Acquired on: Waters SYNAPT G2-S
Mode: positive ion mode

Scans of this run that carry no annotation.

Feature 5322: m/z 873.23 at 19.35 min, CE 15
>30%: m/z 341.05,311.53,640.56,500.03,567.41,312.54,339.04,279.29,502.27,405.69,284.90,364.54,654.73,448.03,383.60,297.17,419.54,817.79,120.28,439.83,547.83,666.83,507.36,287.41,453.61
5-30%: m/z 393.83,688.79,711.28,278.14,504.92,737.45,830.32,474.13,448.04,453.73,465.53

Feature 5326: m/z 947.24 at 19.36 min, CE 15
>30%: m/z 808.40,240.95,325.25,395.81,903.60,68.77,255.76,874.58,506.30,764.51,592.98,861.29,63.16,149.50,204.39,947.25,413.01,651.05,231.89,167.93,510.11,64.19,88.86,274.73,64.42,399.18,462.65,649.79,643.38,52.51,52.30,201.27,272.45,568.43,876.17,66.80

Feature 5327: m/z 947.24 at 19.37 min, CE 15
>30%: m/z 450.13,644.81,772.16,244.25,539.85,740.22,754.62,403.95,832.53,524.57,59.06,796.16,370.53,451.25,861.80,399.88,891.41,792.58,176.56,658.13,512.20,151.15,702.60,457.18,746.03,313.26,566.41,418.12,425.80,467.50,947.25,287.50,180.07,783.05,595.75,613.98

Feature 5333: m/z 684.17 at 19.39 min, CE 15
>30%: m/z 341.01,429.07
5-30%: m/z 207.03,430.07,221.08,684.17,266.99,342.01,355.05,355.06,324.97,281.04,431.07,343.00,73.05,400.97,147.06,283.04,356.06,195.85,356.73,149.04
<5%: m/z 444.17,474.98,255.26,401.97,117.51,315.54,636.50,360.40,368.66,267.99,342.01,208.02,148.06,93.83

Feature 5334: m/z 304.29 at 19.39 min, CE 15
>30%: m/z 304.29,212.23
5-30%: m/z 213.24,91.05,84.23,304.29,266.35,125.62,186.26,105.10,255.00,103.09,205.44,145.34,117.52,282.74,159.04,59.18,304.15,120.49,268.97,215.85,235.52,92.06,280.75,164.29,205.26,250.96,126.14,178.50,194.97,258.03,65.04,69.53,256.59,304.22

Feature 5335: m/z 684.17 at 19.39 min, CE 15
>30%: m/z 341.01,355.06,342.01,221.08,207.03,429.07,266.99
5-30%: m/z 429.08,343.00,430.07,147.06,281.04,356.06,73.05,684.17,684.18,400.97,324.98,431.07,282.04,357.06,149.04,267.99,357.07,430.08
<5%: m/z 208.03,267.99,281.04,496.41,299.88,402.97,223.07,326.97,159.04,239.09,400.98

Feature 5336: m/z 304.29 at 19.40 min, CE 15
>30%: m/z 304.29,91.05,212.23
5-30%: m/z 172.98,212.24,212.22,213.60,268.97,213.24,51.52,58.06,193.53,128.88,189.00,209.36,157.09,201.70

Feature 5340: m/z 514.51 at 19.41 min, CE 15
>30%: m/z 514.51,240.26,422.46
5-30%: m/z 425.18,69.19,178.65,423.45,299.17,64.32,64.11,406.34,74.27,249.61,96.83,241.27,301.59,239.79,245.98,425.39,221.16,479.82,462.06,282.72,376.39,223.18,269.34,51.53,391.04,397.29,488.87,250.72,369.83,400.15,203.94,206.92,96.60

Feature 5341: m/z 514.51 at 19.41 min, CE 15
>30%: m/z 514.52
5-30%: m/z 422.45,240.26,422.46,423.45,423.46,462.11,240.25,98.92,190.19,477.52,373.59
<5%: m/z 332.20,174.48,369.35,498.03,396.99,206.19,337.78,291.19,486.57,263.87,423.98,490.73,195.46,271.89,460.18,184.33,359.19,411.20,356.84,445.44,50.28,64.83,227.25,352.97

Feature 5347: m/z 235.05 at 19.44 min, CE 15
>30%: m/z 76.36,100.52,61.26,179.48,84.74,96.01,207.45,101.20,214.99,73.27,97.59,107.24,65.11,108.75,130.36,92.95,54.36,72.51,190.35,77.89,114.14,100.96,141.05,101.00,235.00,60.09,150.03,74.02,83.99,215.09,136.02,147.08,186.98,202.18,189.15,54.91

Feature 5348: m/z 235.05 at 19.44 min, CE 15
>30%: m/z 195.66,190.98,235.05,97.32,140.95,57.99,130.48,138.95,228.08,76.23,162.99,205.94,80.45,149.65,207.06
5-30%: m/z 109.07,97.38,129.05,151.12,208.16,190.19,96.29,105.07,187.81

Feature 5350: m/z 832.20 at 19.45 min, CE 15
>30%: m/z 355.06,281.04,356.06
5-30%: m/z 221.08,415.02,341.00,221.08,832.20,207.02,357.06,341.01,282.04,429.07,147.06,400.97,280.15,832.19,176.32,73.05,267.99,416.02,266.99,229.41,786.12,804.75,206.72,352.37,283.04,548.99,801.21,342.00,399.77,267.00,326.95,282.05,280.18

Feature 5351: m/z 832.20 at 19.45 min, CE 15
>30%: m/z 355.06,281.04,221.07,356.06
5-30%: m/z 326.95,341.00,357.05,266.99,832.21,147.06,415.02,400.97,429.07,207.03,267.00,519.52,431.08,430.07,282.05,402.97,357.05,342.00,490.04,415.03,832.19,178.05,223.07,328.95,297.60,343.00,221.08,149.04,74.02,555.35
<5%: m/z 241.95,586.42

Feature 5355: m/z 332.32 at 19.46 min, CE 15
>30%: m/z 332.32,240.26
5-30%: m/z 91.05,241.27
<5%: m/z 138.95,128.34,70.20,92.06,307.67,116.06,83.60,58.07,68.24,64.85,176.96,206.49,190.81,323.53,72.14,90.69,271.13,103.70,116.29,119.88,74.62,162.99,319.81,59.59,93.15,176.80,69.52,84.45,261.05,244.87,296.88

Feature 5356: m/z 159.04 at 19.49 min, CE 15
>30%: m/z 78.99,102.09,159.04

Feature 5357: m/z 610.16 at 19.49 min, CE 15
>30%: m/z 355.06,266.99,281.04,221.08,357.05,355.05
5-30%: m/z 147.06,610.16,356.06,400.97,282.04,222.08,356.05,73.05,267.99,250.96,326.96,149.04,265.01,267.99,282.05,207.03,403.96,401.97,402.96,454.71,489.03
<5%: m/z 268.99,148.06,610.14,283.04,268.99,267.45,281.68,271.16,384.95

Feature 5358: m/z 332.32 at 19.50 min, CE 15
>30%: m/z 332.32,240.26
5-30%: m/z 91.05,241.27,138.95
<5%: m/z 261.05,92.06,219.01,162.98,201.00

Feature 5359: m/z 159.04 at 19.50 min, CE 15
>30%: m/z 131.11,86.91,106.98,117.00

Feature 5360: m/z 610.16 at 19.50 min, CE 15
>30%: m/z 355.06,266.99,281.04,356.06,221.08
5-30%: m/z 267.99,400.97,610.16,147.06,222.08,326.95,268.99,149.04,73.05,402.97,282.04,265.01,250.96,415.02,269.97,148.07,357.05
<5%: m/z 327.96,70.05,357.06,283.03,603.72,207.02,208.02,221.17,204.48,282.05,223.07,266.02,489.03,418.99

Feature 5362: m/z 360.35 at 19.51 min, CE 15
>30%: m/z 360.35,268.29
5-30%: m/z 91.05,241.24,227.11,162.98,100.30,275.33,193.98,159.19,153.16,189.52,145.46,103.97,289.51,320.61,146.09,85.25,339.38,198.59,238.39,236.84,250.44,266.17,79.85,127.04,87.36,140.14,169.16,303.23,69.50,135.27,260.64,205.63,133.24,58.07

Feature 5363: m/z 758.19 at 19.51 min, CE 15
>30%: m/z 281.04,341.00,282.04
5-30%: m/z 758.19,221.08,342.01,415.02,355.05,207.03,326.95,147.06,73.05,503.09,283.04,415.01,429.07,430.07,295.09
<5%: m/z 349.88,356.05,357.05,431.07,416.02,324.98,555.49,430.08,121.91,208.03,667.07,209.03,597.12,425.35,504.09,505.09,650.48

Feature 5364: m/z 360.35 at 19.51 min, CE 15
>30%: m/z 360.35,268.29
5-30%: m/z 268.30,269.29,91.05
<5%: m/z 255.84,353.69,282.12,119.08,235.25,205.96,91.82,309.29,342.46,359.96,270.45,360.28,282.50

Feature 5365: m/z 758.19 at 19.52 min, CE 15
>30%: m/z 281.04,341.01
5-30%: m/z 207.03,221.08,147.06,326.96,415.02,758.19,266.99,343.00,282.04,342.00,429.07,355.06,283.04,503.09,504.09,282.05
<5%: m/z 430.07,357.06,222.08,208.02,356.05,417.01,431.08,324.97,327.96,618.95,283.03,416.02

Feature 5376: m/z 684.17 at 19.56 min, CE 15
>30%: m/z 341.01,429.07,207.03,281.04
5-30%: m/z 684.17,355.06,221.08,266.99,342.01,343.01,147.06,430.07,356.06,324.97,431.07,400.97,73.05,268.99,282.04,512.35,222.08,208.03,402.97,581.71
<5%: m/z 357.06,104.78,317.62,463.86,73.04,310.79,477.23,242.75,261.03,128.05,222.07,309.13

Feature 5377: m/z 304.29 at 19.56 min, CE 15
>30%: m/z 304.29,212.23,91.05
5-30%: m/z 91.19,121.60,93.28,212.23,287.88,178.96,200.04,213.24,69.95,107.60,279.41,224.91,140.96,195.34,87.30,301.53,112.83,250.96,58.06,203.86,245.02,266.58,79.45,240.79,234.26,291.92,78.14,114.72,55.82,213.63,264.15

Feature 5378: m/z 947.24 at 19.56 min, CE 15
>30%: m/z 555.71,743.87,394.18,236.06,218.99,249.39,256.33,947.26,227.20,59.57,862.65,450.26,68.49,253.03,829.22,501.07,292.05,311.85,286.90,603.62,930.10,697.28,392.88,572.18,538.71,911.12,914.88
5-30%: m/z 312.23,285.03,813.44,835.20,74.28,292.90,504.32,507.23,557.92

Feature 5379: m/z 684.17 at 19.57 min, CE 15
>30%: m/z 341.01,429.07,355.06,221.08,342.00,207.03
5-30%: m/z 266.99,684.17,343.00,281.04,147.06,400.97,430.07,401.97,324.97,356.06,282.04,267.00,430.08,431.07,356.05,267.99,149.06,357.05,325.98,431.08,208.03,295.09,357.06,73.05
<5%: m/z 149.04,73.05,223.07,240.09,400.96,222.08

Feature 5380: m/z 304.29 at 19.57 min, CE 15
>30%: m/z 304.29,212.23
5-30%: m/z 91.05,164.74,194.65,156.96,280.15,278.28,284.20
<5%: m/z 92.05,213.23,210.36,138.95,247.30,157.95,60.47,111.05,119.64

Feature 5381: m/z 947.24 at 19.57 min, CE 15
>30%: m/z 552.04,706.01,739.62,213.07,798.18,529.16,365.03,749.48
5-30%: m/z 883.38,159.04,893.11,521.72,947.25,604.32,436.34,727.95,614.68,756.69,160.05,230.54,549.10,604.73,743.47,482.45,524.05,678.20,783.54,807.14,835.91

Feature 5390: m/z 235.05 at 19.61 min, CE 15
>30%: m/z 63.53,138.90,182.77,53.44,122.28,189.88,104.69,131.77,88.56,109.76,157.85,227.79,107.16,84.86,122.09,51.33,54.90,138.88,194.97,168.48,93.33,141.45,219.74,118.41,157.84,82.90,162.09,145.81
5-30%: m/z 227.87,68.08,128.94,155.96,223.84,66.93,160.83,74.05

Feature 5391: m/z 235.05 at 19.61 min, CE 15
>30%: m/z 112.19,80.00,58.60,138.95,131.08,58.25,206.65,199.43,181.14,180.20,89.92,216.88,69.96,73.05,235.06
5-30%: m/z 111.74,58.67,209.99

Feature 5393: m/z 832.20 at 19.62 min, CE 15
>30%: m/z 355.06,281.04,356.06,832.20,221.08
5-30%: m/z 266.99,341.00,282.04,357.05,357.06,207.03,191.68,415.02,222.08,400.97,785.00,80.63,73.05,51.93,130.54,268.86,566.30,721.63,147.06,798.40,106.38,458.97,60.22,765.43,283.04,770.11,764.62,226.07,343.01,588.84,711.14

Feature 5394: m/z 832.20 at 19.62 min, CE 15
>30%: m/z 355.06,281.04,221.08,832.20
5-30%: m/z 341.01,356.06,415.02,400.97,357.06,266.99,147.06,832.21,73.05,326.96,283.04,267.99,222.08,328.95,254.03,357.05,283.05,652.18,326.95,149.04,799.13,282.05,429.07,416.02,420.88,766.46
<5%: m/z 288.04,429.09,403.03,208.03,627.65,763.41

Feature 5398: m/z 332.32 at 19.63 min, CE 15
>30%: m/z 332.32,240.26,91.05
5-30%: m/z 138.95,241.27
<5%: m/z 283.71,136.88,329.77,130.66,241.26,306.42,56.14,214.09,224.46,163.55,133.91,159.04,176.96,202.82,91.34,129.56,109.62,97.79,302.15,230.47,73.35,99.14,296.85,306.73,223.07,231.59,57.87,65.04,138.05,200.07,210.53

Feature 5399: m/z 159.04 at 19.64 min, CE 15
>30%: m/z 129.62,108.39,147.04,142.04,102.00
5-30%: m/z 129.06,143.45,114.01,121.05,141.05,61.32,88.03,140.61,72.23

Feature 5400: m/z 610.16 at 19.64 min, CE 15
>30%: m/z 355.06,266.99,221.08
5-30%: m/z 281.04,356.05,267.99,357.05,400.97,147.06,401.97,73.05,415.02,207.03,610.16,326.96,268.99,282.04,223.08
<5%: m/z 222.08,489.03,188.30,384.94,250.96,285.00,359.06,265.01,547.93,326.98,283.04

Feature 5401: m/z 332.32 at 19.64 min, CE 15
>30%: m/z 332.32,240.26
5-30%: m/z 91.05,241.26
<5%: m/z 138.95,92.06,159.05,261.05,268.98,138.95,164.96,176.96,219.01,172.97

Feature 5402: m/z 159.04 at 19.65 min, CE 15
>30%: m/z 118.01,92.20,106.03,117.00,87.02,88.03,113.00
5-30%: m/z 56.28,129.03

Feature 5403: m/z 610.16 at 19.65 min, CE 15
>30%: m/z 355.06,266.99,221.08,281.04,356.06
5-30%: m/z 400.97,357.06,267.99,326.95,147.06,265.01,610.16,73.05,149.04,283.04,282.04,250.96,207.03
<5%: m/z 250.96,364.76,223.08,401.97,327.95,269.99,268.99,222.08

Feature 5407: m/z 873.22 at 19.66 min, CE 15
>30%: m/z 64.76,152.80,601.96,126.89,415.09,737.23,568.66,818.03,607.97,219.16,338.03,517.04,620.95,576.10,676.48,74.07,193.74,819.73,360.84,730.22,750.93,52.76,448.03,527.12,265.10,850.73,488.30,226.42,89.42,233.20,419.39,702.31,472.54,607.92,191.29,377.87
